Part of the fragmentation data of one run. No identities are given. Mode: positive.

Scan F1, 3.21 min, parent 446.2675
101.072 [17] 129.060 [21] 181.060 [15] 184.154 [17] 197.103 [15] 197.138 [14] 198.116 [16] 212.135 [16] 229.131 [18] 229.153 [61] 230.157 [26] 234.007 [24] 253.084 [17] 256.159 [18] 261.161 [15] 264.137 [13] 268.096 [29] 276.226 [16] 280.162 [12] 326.204 [100] 327.212 [25] 340.232 [15] 367.128 [9] 403.399 [16] 409.230 [21] 416.082 [8] 422.283 [11] 423.980 [14]

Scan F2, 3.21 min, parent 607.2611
173.059 [7] 184.152 [6] 229.147 [15] 230.104 [13] 235.984 [9] 245.094 [8] 271.209 [9] 279.146 [7] 297.079 [12] 302.134 [8] 310.101 [8] 316.192 [7] 327.209 [7] 358.107 [12] 361.136 [9] 393.183 [7] 409.260 [10] 417.170 [8] 491.255 [10] 521.340 [10] 524.258 [16] 549.277 [8] 559.276 [6] 567.356 [7] 568.250 [7] 604.346 [19] 605.287 [7] 607.260 [100]

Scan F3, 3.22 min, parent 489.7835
98.059 [5] 173.125 [7] 174.136 [6] 181.084 [7] 198.107 [6] 201.122 [19] 213.138 [8] 226.085 [5] 226.120 [19] 227.113 [14] 229.154 [51] 230.148 [7] 231.156 [8] 243.100 [5] 245.136 [4] 261.117 [5] 290.104 [7] 299.193 [7] 324.184 [8] 326.205 [100] 327.206 [26] 328.210 [5] 340.155 [15] 340.198 [6] 342.164 [5] 377.216 [5] 439.285 [6] 453.247 [17]

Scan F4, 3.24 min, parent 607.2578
170.046 [18] 197.008 [16] 227.130 [19] 263.121 [17] 265.111 [18] 277.167 [15] 279.152 [15] 289.086 [13] 293.142 [16] 324.183 [15] 328.227 [20] 360.961 [13] 377.223 [10] 379.182 [26] 389.188 [10] 428.207 [14] 475.218 [14] 544.253 [18] 555.357 [11] 568.079 [11] 568.245 [13] 569.232 [11] 586.350 [19] 587.256 [16] 604.279 [11] 604.351 [20] 605.342 [23] 607.253 [100]

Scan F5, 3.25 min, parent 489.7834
120.979 [5] 157.052 [5] 173.097 [8] 173.127 [18] 180.053 [4] 198.113 [6] 201.122 [9] 202.123 [4] 210.115 [4] 226.117 [14] 229.157 [33] 230.156 [7] 236.106 [5] 256.133 [5] 294.152 [4] 298.163 [4] 312.161 [5] 322.138 [4] 326.153 [5] 326.206 [100] 327.213 [10] 340.158 [11] 341.173 [6] 389.715 [4] 408.231 [5] 426.246 [6] 453.240 [18] 488.248 [6]

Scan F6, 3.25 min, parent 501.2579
116.073 [22] 120.076 [18] 143.116 [16] 185.051 [13] 201.127 [14] 202.113 [13] 215.137 [59] 217.127 [14] 221.102 [13] 226.117 [25] 229.154 [25] 230.111 [100] 231.111 [29] 236.111 [12] 240.155 [16] 245.128 [17] 261.128 [21] 285.156 [15] 286.159 [13] 291.126 [16] 312.163 [20] 316.188 [17] 326.202 [16] 331.174 [13] 337.212 [18] 349.174 [16] 432.156 [13] 493.281 [12]

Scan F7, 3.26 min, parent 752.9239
169.134 [8] 199.105 [11] 211.142 [13] 215.139 [89] 216.140 [15] 226.119 [29] 227.123 [8] 295.137 [13] 308.196 [13] 316.190 [12] 331.160 [8] 340.160 [53] 341.155 [11] 399.197 [8] 408.242 [9] 409.239 [10] 425.242 [12] 453.232 [23] 519.297 [12] 522.267 [13] 523.277 [9] 545.290 [16] 550.291 [12] 594.364 [15] 638.345 [15] 653.356 [100] 654.363 [30] 655.376 [10]

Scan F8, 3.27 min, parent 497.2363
113.068 [11] 116.050 [24] 116.069 [100] 129.062 [9] 136.075 [33] 146.102 [17] 173.126 [17] 211.142 [10] 213.159 [10] 226.120 [10] 230.074 [17] 249.900 [10] 255.151 [14] 261.138 [12] 279.132 [25] 326.214 [19] 331.086 [10] 348.171 [9] 358.145 [16] 360.141 [13] 363.158 [12] 367.278 [11] 374.205 [10] 376.188 [29] 377.152 [10] 443.153 [17] 489.255 [9] 495.285 [10]

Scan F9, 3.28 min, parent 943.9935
125.061 [7] 196.117 [9] 242.850 [8] 249.098 [6] 329.227 [7] 340.166 [6] 341.144 [6] 364.216 [6] 378.209 [7] 382.121 [12] 397.239 [7] 417.160 [8] 429.218 [8] 441.071 [7] 443.195 [7] 491.199 [6] 587.290 [5] 593.240 [10] 622.899 [6] 640.229 [6] 656.339 [5] 789.981 [6] 820.212 [8] 864.290 [6] 901.328 [7] 927.340 [8] 937.394 [7] 943.993 [100]

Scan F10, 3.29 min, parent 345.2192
110.073 [28] 116.065 [28] 121.071 [15] 131.049 [11] 178.121 [9] 223.149 [12] 229.156 [100] 230.155 [11] 251.150 [42] 305.054 [11] 330.190 [33] 331.180 [11] 333.981 [11]

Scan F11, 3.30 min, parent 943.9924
171.114 [12] 252.038 [16] 256.915 [4] 303.158 [6] 365.083 [5] 383.201 [8] 389.153 [7] 477.189 [4] 480.424 [8] 486.787 [9] 491.147 [6] 527.156 [6] 622.589 [6] 629.952 [2] 630.275 [4] 718.332 [5] 723.312 [4] 827.785 [6] 876.951 [8] 878.208 [3] 880.211 [3] 886.439 [3] 902.401 [8] 921.994 [5] 943.986 [100]

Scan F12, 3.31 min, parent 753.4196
115.087 [17] 195.112 [25] 201.122 [18] 209.082 [23] 215.135 [100] 216.140 [43] 226.121 [26] 269.191 [28] 286.130 [14] 290.147 [17] 308.201 [20] 313.135 [21] 316.170 [21] 340.161 [31] 341.161 [21] 400.221 [16] 409.291 [15] 426.221 [17] 428.170 [14] 485.187 [15] 494.280 [15] 540.279 [23] 541.299 [18] 621.332 [15] 635.356 [29] 636.353 [14] 653.354 [77] 654.361 [35]

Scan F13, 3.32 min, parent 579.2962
167.080 [10] 167.113 [5] 183.144 [5] 184.109 [3] 185.093 [5] 207.117 [3] 211.102 [2] 212.101 [13] 229.154 [100] 230.163 [14] 256.121 [3] 309.145 [8] 310.147 [4] 316.148 [4] 326.205 [5] 332.166 [4] 343.197 [3] 374.167 [2] 375.200 [3] 384.125 [3] 403.192 [4] 419.194 [3] 435.226 [4] 440.247 [29] 441.231 [4] 516.201 [4] 534.219 [8] 579.298 [4]

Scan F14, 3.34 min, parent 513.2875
120.080 [3] 171.147 [14] 172.151 [2] 195.112 [2] 199.143 [19] 217.133 [2] 227.103 [4] 245.112 [100] 246.118 [11] 314.186 [2] 342.182 [5] 373.177 [4] 414.220 [6] 414.720 [3] 455.263 [8] 456.269 [2]

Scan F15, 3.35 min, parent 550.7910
133.061 [2] 136.072 [4] 183.144 [4] 213.084 [6] 217.132 [7] 230.113 [100] 231.113 [17] 232.118 [3] 235.145 [9] 236.146 [2] 240.171 [4] 245.127 [6] 246.128 [2] 252.132 [3] 263.141 [14] 337.220 [11] 338.226 [4] 360.191 [6] 365.224 [6] 399.209 [4] 408.190 [2] 419.731 [4] 497.270 [2] 507.271 [5]

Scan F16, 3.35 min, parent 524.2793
120.075 [17] 171.146 [100] 178.054 [22] 187.940 [14] 199.144 [90] 200.144 [19] 205.028 [19] 213.123 [15] 217.080 [16] 245.113 [29] 246.121 [14] 250.108 [14] 267.087 [17] 282.146 [21] 302.137 [14] 304.117 [15] 332.145 [15] 342.173 [22] 344.158 [14] 352.209 [33] 354.202 [14] 358.209 [20] 360.199 [15] 398.190 [15] 425.206 [33] 425.711 [35] 480.250 [21] 480.492 [16]

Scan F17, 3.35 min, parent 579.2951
116.071 [13] 141.098 [8] 185.092 [14] 211.140 [12] 229.151 [100] 230.155 [19] 231.172 [10] 235.120 [7] 253.093 [10] 278.151 [12] 298.179 [9] 299.168 [7] 304.161 [10] 318.193 [9] 338.223 [8] 343.172 [9] 352.202 [13] 355.053 [9] 366.205 [8] 387.178 [8] 401.088 [9] 411.166 [16] 438.171 [8] 440.260 [10] 441.253 [9] 471.226 [7] 516.208 [11] 535.235 [10]

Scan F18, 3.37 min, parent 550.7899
136.075 [7] 155.080 [3] 183.149 [4] 185.095 [2] 213.088 [11] 217.134 [9] 218.136 [2] 230.073 [3] 230.114 [100] 231.118 [5] 233.113 [3] 235.140 [9] 240.172 [4] 245.126 [11] 246.132 [2] 252.132 [9] 263.137 [15] 264.139 [3] 285.190 [3] 302.153 [2] 337.168 [2] 337.222 [11] 338.229 [4] 365.218 [8] 366.228 [3] 399.200 [2] 436.295 [3] 507.269 [5]

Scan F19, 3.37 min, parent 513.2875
104.053 [8] 105.056 [7] 126.059 [6] 130.013 [7] 143.154 [7] 167.070 [5] 171.144 [9] 177.101 [11] 197.123 [8] 199.143 [12] 200.144 [5] 209.080 [5] 211.079 [5] 217.134 [13] 235.105 [5] 245.113 [100] 246.114 [30] 278.150 [6] 283.063 [6] 306.146 [6] 341.216 [5] 343.182 [8] 356.143 [5] 374.177 [8] 414.192 [6] 428.285 [7] 439.274 [5] 472.286 [6]

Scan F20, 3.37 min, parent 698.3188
159.087 [13] 171.071 [16] 185.085 [18] 189.094 [31] 191.067 [18] 199.180 [14] 210.945 [13] 217.083 [33] 223.156 [13] 229.154 [100] 244.114 [13] 252.083 [20] 276.182 [16] 284.114 [15] 287.101 [17] 309.144 [18] 310.108 [13] 337.092 [15] 397.180 [13] 440.248 [24] 462.232 [40] 532.220 [17] 537.218 [15] 555.258 [21] 576.254 [14] 577.239 [13] 648.270 [13] 672.268 [15]

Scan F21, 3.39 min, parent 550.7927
102.055 [6] 116.068 [8] 133.964 [7] 136.081 [5] 155.071 [5] 214.088 [5] 217.134 [13] 230.113 [100] 231.112 [7] 235.141 [21] 245.118 [11] 252.131 [9] 254.975 [6] 263.140 [8] 264.121 [6] 264.174 [5] 269.158 [5] 284.134 [5] 337.224 [6] 350.968 [7] 360.198 [6] 369.164 [8] 376.156 [5] 498.288 [7] 507.184 [5] 507.251 [7] 511.231 [5] 519.244 [5]

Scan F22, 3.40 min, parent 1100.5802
215.979 [12] 240.176 [14] 263.200 [12] 335.161 [15] 337.225 [20] 351.224 [13] 360.181 [12] 365.218 [24] 366.235 [12] 409.190 [15] 440.287 [15] 508.254 [14] 514.281 [15] 554.264 [14] 592.871 [13] 621.255 [13] 737.250 [17] 772.400 [18] 811.287 [12] 815.122 [14] 838.459 [16] 839.442 [16] 853.397 [12] 904.281 [12] 944.017 [12] 966.757 [13] 1096.548 [13] 1100.586 [100]

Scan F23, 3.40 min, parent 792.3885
185.163 [21] 187.105 [20] 214.160 [21] 217.133 [22] 227.092 [23] 228.121 [30] 229.151 [64] 230.151 [23] 245.126 [62] 247.139 [36] 287.117 [21] 322.180 [20] 326.173 [100] 334.651 [25] 342.178 [20] 383.196 [19] 383.231 [84] 397.026 [22] 445.235 [29] 528.270 [22] 530.242 [23] 530.285 [21] 548.263 [44] 549.270 [21] 596.257 [22] 695.320 [28] 790.410 [59] 792.395 [100]

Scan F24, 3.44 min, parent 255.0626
169.069 [77] 199.076 [57] 209.131 [100]

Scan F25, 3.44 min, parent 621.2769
119.066 [9] 168.983 [7] 223.929 [7] 227.921 [7] 227.991 [6] 245.925 [9] 246.918 [7] 247.935 [7] 248.917 [9] 248.976 [7] 264.950 [7] 266.923 [7] 274.931 [10] 287.942 [21] 320.231 [7] 329.950 [7] 331.947 [10] 334.044 [6] 351.966 [10] 362.098 [9] 373.845 [8] 393.970 [7] 395.976 [7] 413.991 [12] 475.987 [18] 477.992 [15] 540.003 [29] 621.278 [100]

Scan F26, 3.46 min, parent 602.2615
116.073 [21] 167.085 [25] 213.095 [12] 213.122 [17] 215.132 [19] 217.127 [58] 226.155 [18] 236.133 [38] 245.113 [26] 246.123 [23] 263.128 [22] 265.129 [19] 265.150 [21] 308.065 [22] 328.899 [15] 340.130 [20] 342.889 [14] 360.192 [32] 361.173 [17] 363.177 [16] 384.199 [25] 422.240 [16] 460.207 [11] 461.322 [10] 487.196 [61] 556.272 [13] 566.213 [14] 602.257 [100]

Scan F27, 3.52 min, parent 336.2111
86.091 [20] 98.063 [5] 120.068 [29] 120.082 [27] 132.100 [100] 144.153 [13] 167.118 [9] 168.128 [8] 169.095 [6] 171.151 [31] 185.053 [10] 195.108 [15] 197.124 [8] 199.137 [14] 207.057 [2] 209.128 [8] 217.131 [30] 245.121 [9] 279.149 [8] 314.191 [7] 316.987 [8] 317.175 [11]

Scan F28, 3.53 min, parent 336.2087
86.091 [16] 98.057 [7] 120.080 [57] 121.082 [11] 126.058 [8] 132.100 [100] 133.107 [6] 166.005 [5] 167.116 [17] 170.130 [6] 171.149 [63] 172.150 [9] 176.065 [6] 195.114 [30] 199.142 [45] 214.989 [7] 217.129 [18] 245.120 [11] 246.132 [6] 247.146 [6] 268.165 [5] 279.167 [9] 294.180 [17] 295.173 [5] 296.193 [15] 301.184 [5] 314.187 [10] 315.194 [5]

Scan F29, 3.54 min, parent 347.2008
147.890 [11] 154.081 [9] 171.149 [100] 172.155 [28] 172.826 [8] 188.064 [18] 198.054 [17] 199.141 [40] 200.135 [18] 217.135 [15] 245.126 [25] 257.844 [11] 278.911 [15] 285.111 [15] 291.129 [8] 325.063 [15] 336.155 [13] 342.179 [12] 343.182 [13]

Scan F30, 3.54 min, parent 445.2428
136.076 [91] 141.157 [11] 155.079 [17] 173.089 [11] 183.143 [12] 187.069 [17] 197.110 [11] 203.100 [16] 217.136 [24] 229.155 [100] 235.103 [11] 235.145 [50] 236.151 [23] 245.126 [34] 252.137 [14] 263.138 [94] 264.138 [37] 268.165 [13] 286.170 [41] 288.142 [18] 314.171 [19] 349.182 [16] 361.193 [19] 383.228 [68] 384.173 [14] 384.225 [34] 385.223 [14] 399.196 [30]

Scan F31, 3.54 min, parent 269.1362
97.097 [17] 228.974 [6] 246.078 [11] 269.135 [100]

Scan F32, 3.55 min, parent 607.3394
86.100 [13] 115.050 [12] 116.065 [9] 183.150 [22] 185.163 [13] 213.090 [8] 213.156 [7] 218.138 [9] 221.954 [9] 230.113 [100] 231.123 [15] 234.119 [17] 280.170 [11] 330.217 [7] 331.156 [11] 339.118 [9] 343.206 [8] 366.218 [9] 366.783 [8] 426.174 [8] 497.914 [10] 501.754 [10] 562.248 [7] 581.327 [6] 583.087 [10] 592.347 [8] 594.307 [19] 595.343 [6]

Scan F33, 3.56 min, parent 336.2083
86.071 [5] 86.094 [25] 87.100 [7] 106.065 [6] 120.080 [100] 126.048 [13] 132.073 [5] 132.097 [42] 167.124 [5] 171.148 [35] 177.109 [5] 195.110 [13] 198.140 [6] 199.142 [35] 200.145 [16] 212.139 [5] 217.131 [7] 218.134 [9] 245.128 [10] 263.143 [5] 264.144 [6] 279.165 [19] 296.189 [13] 296.211 [6] 298.195 [6] 314.196 [10] 315.185 [8] 334.168 [6]

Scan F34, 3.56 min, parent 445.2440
136.077 [65] 156.087 [22] 169.132 [15] 208.104 [19] 217.133 [62] 229.109 [12] 229.154 [86] 230.160 [26] 235.141 [100] 236.109 [13] 236.144 [13] 245.130 [49] 246.122 [12] 263.137 [75] 275.137 [13] 279.029 [16] 286.173 [13] 314.171 [18] 314.676 [14] 383.176 [14] 383.220 [31] 384.224 [21] 399.162 [11] 399.204 [27] 400.208 [16] 402.200 [12] 409.195 [11] 437.207 [14]

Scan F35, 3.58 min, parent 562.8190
118.091 [29] 171.147 [23] 172.153 [25] 182.118 [11] 183.155 [15] 198.122 [17] 199.105 [38] 199.145 [46] 209.091 [12] 217.128 [17] 227.101 [37] 229.079 [13] 229.118 [11] 231.041 [11] 245.120 [28] 272.088 [14] 326.174 [13] 342.179 [44] 343.157 [15] 344.132 [19] 344.178 [100] 345.188 [17] 454.214 [12] 455.263 [13] 456.267 [22] 472.230 [11] 555.281 [14] 555.326 [13]

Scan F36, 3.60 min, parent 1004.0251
82.945 [14] 166.056 [17] 291.157 [8] 358.692 [5] 366.220 [15] 428.904 [14] 447.025 [11] 476.228 [11] 487.705 [13] 550.837 [5] 555.083 [7] 606.713 [15] 639.283 [12] 642.330 [9] 711.649 [9] 727.418 [13] 829.736 [9] 838.177 [15] 867.190 [5] 943.813 [5] 943.886 [22] 943.986 [100] 944.991 [23] 945.028 [17] 945.499 [9] 945.989 [13] 946.040 [7] 947.520 [8]

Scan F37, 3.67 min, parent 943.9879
181.020 [9] 249.894 [6] 276.717 [6] 317.122 [4] 404.183 [9] 407.221 [5] 433.214 [5] 513.901 [10] 555.955 [7] 613.274 [5] 624.755 [5] 628.254 [3] 633.281 [5] 654.184 [8] 678.398 [6] 685.040 [5] 691.835 [3] 747.951 [3] 793.400 [3] 794.430 [6] 825.728 [3] 830.899 [3] 834.622 [3] 838.864 [7] 847.150 [6] 881.956 [6] 922.032 [4] 943.990 [100]

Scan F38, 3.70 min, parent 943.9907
212.102 [7] 254.121 [4] 269.130 [7] 323.165 [4] 336.151 [5] 401.114 [2] 425.261 [8] 430.962 [5] 441.243 [5] 474.297 [7] 550.256 [5] 636.943 [7] 657.999 [5] 677.883 [5] 730.413 [5] 753.316 [5] 772.414 [6] 782.801 [7] 789.992 [4] 886.390 [3] 887.505 [9] 943.992 [100]

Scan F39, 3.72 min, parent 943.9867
233.104 [6] 235.120 [9] 265.105 [12] 284.119 [5] 300.058 [6] 367.195 [5] 418.742 [7] 479.976 [7] 546.076 [5] 553.306 [10] 561.190 [4] 609.178 [5] 617.036 [6] 620.330 [7] 641.219 [2] 695.002 [7] 699.374 [8] 700.712 [6] 701.306 [7] 735.424 [8] 779.186 [6] 793.882 [7] 818.689 [7] 896.295 [8] 941.436 [6] 941.493 [5] 943.987 [100]

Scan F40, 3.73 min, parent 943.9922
247.021 [3] 251.130 [6] 291.697 [4] 322.949 [6] 389.132 [8] 418.227 [6] 443.213 [7] 463.189 [6] 487.131 [14] 504.822 [4] 532.746 [4] 548.612 [6] 561.248 [8] 575.340 [8] 602.612 [4] 609.038 [6] 737.442 [6] 753.363 [7] 789.976 [6] 798.308 [7] 810.401 [6] 810.481 [7] 821.124 [9] 836.837 [4] 840.770 [5] 852.006 [4] 943.991 [100]

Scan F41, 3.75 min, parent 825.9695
173.076 [13] 211.172 [14] 234.962 [11] 245.903 [12] 248.129 [9] 271.945 [12] 276.101 [11] 337.895 [9] 344.181 [14] 348.004 [12] 383.235 [11] 405.907 [9] 427.280 [11] 449.920 [11] 469.924 [12] 541.795 [12] 543.216 [9] 583.901 [9] 654.670 [11] 675.980 [9] 710.442 [10] 725.416 [23] 732.429 [20] 740.330 [9] 785.863 [11] 786.327 [10] 823.402 [11] 825.972 [100]

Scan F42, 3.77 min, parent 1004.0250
197.128 [9] 199.100 [7] 277.125 [8] 284.157 [8] 348.067 [8] 383.211 [12] 392.201 [6] 447.217 [7] 509.905 [7] 538.634 [10] 594.353 [7] 629.356 [6] 632.356 [7] 694.036 [7] 782.219 [13] 789.967 [7] 806.737 [7] 811.370 [10] 833.042 [7] 867.417 [10] 933.523 [7] 943.793 [14] 943.859 [7] 943.998 [100] 944.350 [7] 945.006 [23] 959.066 [8] 999.456 [8]

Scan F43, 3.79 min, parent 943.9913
197.130 [12] 204.089 [11] 214.128 [10] 229.162 [9] 262.135 [15] 272.078 [8] 306.876 [13] 339.136 [9] 426.266 [7] 441.248 [6] 480.470 [15] 481.318 [12] 495.206 [10] 523.059 [7] 553.345 [10] 565.991 [6] 610.359 [8] 657.249 [6] 673.043 [10] 698.202 [10] 718.330 [8] 730.351 [8] 774.350 [6] 819.162 [9] 857.370 [6] 857.474 [5] 867.489 [8] 943.997 [100]

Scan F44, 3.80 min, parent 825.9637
159.115 [20] 199.143 [15] 217.119 [15] 230.103 [33] 244.131 [21] 245.114 [28] 245.895 [17] 317.934 [18] 328.119 [17] 337.900 [15] 342.179 [17] 362.204 [17] 412.235 [15] 454.215 [20] 455.253 [19] 461.138 [20] 515.740 [15] 529.323 [17] 583.333 [17] 586.089 [17] 626.320 [22] 638.785 [15] 704.317 [17] 707.401 [20] 725.419 [49] 726.321 [17] 789.406 [18] 825.971 [100]

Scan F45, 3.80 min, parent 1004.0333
298.074 [19] 359.066 [14] 427.179 [14] 437.218 [25] 474.262 [20] 501.202 [10] 557.227 [12] 617.226 [14] 628.573 [23] 633.238 [38] 648.271 [16] 676.385 [16] 686.679 [16] 696.768 [22] 717.425 [21] 729.279 [10] 761.362 [20] 812.364 [12] 837.449 [17] 866.253 [12] 905.332 [17] 943.991 [100] 944.399 [18] 944.967 [45] 946.780 [15] 981.898 [17] 988.414 [12] 1000.552 [10]

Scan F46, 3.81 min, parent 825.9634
169.131 [19] 183.009 [17] 231.121 [21] 236.960 [23] 245.900 [17] 266.874 [17] 287.995 [17] 344.135 [15] 344.198 [21] 350.065 [19] 357.692 [22] 361.196 [22] 411.138 [25] 423.996 [17] 455.261 [16] 523.952 [16] 581.933 [34] 627.328 [16] 633.948 [20] 653.976 [15] 655.364 [16] 708.382 [17] 715.895 [19] 726.370 [15] 727.412 [20] 775.370 [15] 822.930 [18] 825.959 [100]

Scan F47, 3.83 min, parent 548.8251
86.102 [14] 131.974 [14] 149.008 [15] 185.091 [28] 197.123 [18] 200.130 [14] 203.074 [16] 228.134 [27] 228.929 [17] 229.118 [14] 246.922 [15] 263.138 [14] 285.112 [15] 296.190 [26] 345.773 [15] 376.226 [18] 377.216 [14] 381.216 [13] 395.248 [16] 425.007 [19] 451.297 [16] 473.141 [25] 473.274 [100] 474.288 [29] 475.164 [15] 484.928 [14] 491.056 [16] 496.316 [22]

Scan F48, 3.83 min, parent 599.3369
119.082 [18] 169.132 [17] 195.107 [14] 197.126 [29] 199.098 [14] 217.134 [16] 227.082 [18] 245.124 [13] 247.044 [22] 253.083 [14] 288.150 [21] 296.193 [28] 335.938 [25] 356.149 [13] 361.186 [24] 366.252 [13] 376.224 [32] 377.220 [15] 384.186 [13] 426.245 [14] 465.271 [15] 473.270 [100] 474.215 [12] 487.233 [15] 496.320 [15] 496.916 [16] 574.342 [12] 580.365 [13]

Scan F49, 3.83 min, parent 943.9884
199.144 [8] 225.042 [8] 297.155 [9] 298.170 [10] 344.175 [8] 391.177 [9] 408.886 [9] 435.239 [8] 465.154 [13] 495.291 [8] 527.276 [9] 533.284 [13] 545.971 [8] 562.271 [13] 580.229 [9] 603.230 [11] 622.055 [22] 622.190 [10] 667.312 [10] 676.314 [10] 686.387 [8] 724.819 [11] 731.392 [17] 816.826 [8] 879.418 [16] 884.521 [10] 942.308 [11] 943.986 [100]

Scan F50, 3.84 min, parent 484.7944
86.098 [7] 132.101 [100] 133.104 [11] 167.111 [6] 169.130 [6] 171.112 [11] 179.105 [7] 181.129 [6] 212.145 [9] 237.123 [7] 245.124 [13] 279.168 [31] 280.172 [9] 296.196 [14] 297.180 [18] 298.174 [34] 342.178 [7] 366.080 [6] 369.250 [11] 376.224 [6] 379.231 [6] 395.236 [7] 397.242 [31] 398.256 [8] 468.318 [8] 473.279 [40] 474.278 [12] 476.276 [7]

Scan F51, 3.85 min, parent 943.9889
226.113 [7] 327.194 [9] 344.185 [8] 430.826 [5] 432.280 [5] 486.733 [7] 568.295 [4] 638.333 [10] 639.692 [12] 742.402 [13] 751.113 [5] 774.394 [8] 888.322 [11] 925.224 [6] 941.512 [4] 943.992 [100]

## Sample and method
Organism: Staphylococcus aureus
Mass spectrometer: maXis
Preparation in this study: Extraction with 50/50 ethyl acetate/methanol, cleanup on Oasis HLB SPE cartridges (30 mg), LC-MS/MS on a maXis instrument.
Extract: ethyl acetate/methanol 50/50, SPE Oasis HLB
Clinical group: atopic dermatitis
Material: bacterial isolate extract
Title: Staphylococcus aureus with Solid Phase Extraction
